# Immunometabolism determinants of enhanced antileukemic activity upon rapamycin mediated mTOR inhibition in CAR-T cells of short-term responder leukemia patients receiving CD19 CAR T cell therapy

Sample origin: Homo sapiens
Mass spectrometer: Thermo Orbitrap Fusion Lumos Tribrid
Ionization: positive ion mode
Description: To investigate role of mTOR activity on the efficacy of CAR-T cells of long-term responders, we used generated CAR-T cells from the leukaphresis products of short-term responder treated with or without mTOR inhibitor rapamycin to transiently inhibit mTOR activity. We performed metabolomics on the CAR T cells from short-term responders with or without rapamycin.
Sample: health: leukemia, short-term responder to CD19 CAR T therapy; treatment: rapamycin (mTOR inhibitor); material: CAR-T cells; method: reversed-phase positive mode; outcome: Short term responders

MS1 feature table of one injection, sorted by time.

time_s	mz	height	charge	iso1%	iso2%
924	387.3105	1.5e6	-	-	-
924	421.3679	1.2e6	-	-	-
924	141.9586	1.1e6	-	-	-
924	632.1722	9.2e5	-	-	-
924	127.0753	8.7e5	-	-	-
924	785.5882	8.0e5	-	-	-
924	356.0703	7.6e5	-	-	-
924	658.2051	6.9e5	-	-	-
924	613.1475	6.7e5	-	-	-
924	311.2219	6.2e5	-	-	-
924	351.3270	6.0e5	-	-	-
924	380.3241	5.7e5	-	-	-
924	1076.3035	5.7e5	-	-	-
924	281.0511	5.4e5	-	-	-
924	372.2745	4.6e5	-	-	-
924	285.1322	4.4e5	-	-	-
925	155.1066	1.8e6	-	-	-
925	595.1374	1.5e6	-	-	-
925	427.3035	1.5e6	-	-	-
925	631.1751	9.7e5	-	-	-
925	397.2222	7.2e5	-	-	-
925	343.2115	6.7e5	-	-	-
925	289.1649	6.6e5	-	-	-
925	439.2706	6.2e5	-	-	-
925	221.1175	6.2e5	-	-	-
925	405.3363	5.9e5	-	-	-
925	371.1679	5.3e5	-	-	-
925	372.2380	5.0e5	-	-	-
925	428.3373	4.5e5	-	-	-
925	434.2387	1.1e6	-	-	-
925	122.0917	8.2e5	-	-	-
926	472.3996	1.1e6	-	-	-
926	111.5219	1.0e6	-	-	-
926	413.1785	5.4e5	-	-	-
926	143.9589	4.7e5	-	-	-
926	322.0779	4.7e5	-	-	-
926	500.4311	1.2e6	-	-	-
926	534.3274	9.7e5	-	-	-
926	481.2796	5.7e5	-	-	-
926	371.2055	5.5e5	-	-	-
926	402.3216	5.4e5	-	-	-
926	482.4212	5.0e5	-	-	-
926	445.2421	4.3e5	-	-	-
927	182.9852	1.6e6	-	-	-
927	437.3626	7.2e5	-	-	-
927	1146.3249	5.7e5	-	-	-
927	485.2732	5.3e5	-	-	-
927	461.3611	5.3e5	-	-	-
927	416.2279	5.2e5	-	-	-
928	227.1280	1.4e6	-	-	-
928	315.2532	1.3e6	-	-	-
928	149.6005	1.1e6	-	-	-
928	1147.3279	7.0e5	-	-	-
928	474.2698	6.8e5	-	-	-
928	149.1325	6.6e5	-	-	-
928	171.1492	6.2e5	-	-	-
928	552.3374	5.0e5	-	-	-
928	140.9957	9.8e5	-	-	-
928	279.1587	8.4e5	-	-	-
928	372.1017	8.2e5	-	-	-
928	528.4262	7.8e5	-	-	-
928	705.2111	7.4e5	-	-	-
928	321.2790	5.4e5	-	-	-
928	551.3265	5.1e5	-	-	-
928	451.2714	5.0e5	-	-	-
929	454.3893	6.2e5	-	-	-
929	151.1482	5.5e5	-	-	-
929	400.2695	5.2e5	-	-	-
929	124.1030	4.9e5	-	-	-
929	113.0167	8.6e5	-	-	-
929	161.0961	7.5e5	-	-	-
929	403.3192	7.3e5	-	-	-
929	143.9589	5.8e5	-	-	-
929	532.3118	5.2e5	-	-	-
929	138.0994	4.3e5	-	-	-
930	141.9833	2.0e6	-	-	-
930	432.2594	1.7e6	-	-	-
930	211.1329	1.5e6	-	-	-
930	632.1724	1.1e6	-	-	-
930	213.1485	6.7e5	-	-	-
930	514.4101	6.2e5	-	-	-
930	458.2749	5.9e5	-	-	-
930	319.1946	5.8e5	-	-	-
930	167.0702	5.7e5	-	-	-
930	330.1609	5.7e5	-	-	-
930	470.2598	4.8e5	-	-	-
930	425.2533	1.0e6	-	-	-
930	405.2666	7.8e5	-	-	-
930	483.2955	4.9e5	-	-	-
931	683.3474	1.8e6	-	-	-
931	423.2759	6.6e5	-	-	-
931	477.3939	6.4e5	-	-	-
931	153.0546	5.9e5	-	-	-
931	467.3016	5.8e5	-	-	-
931	423.1994	4.8e5	-	-	-
932	186.9811	1.9e6	-	-	-
932	157.0859	9.0e5	-	-	-
932	522.3273	8.0e5	-	-	-
932	192.1019	6.9e5	-	-	-
932	508.3115	6.4e5	-	-	-
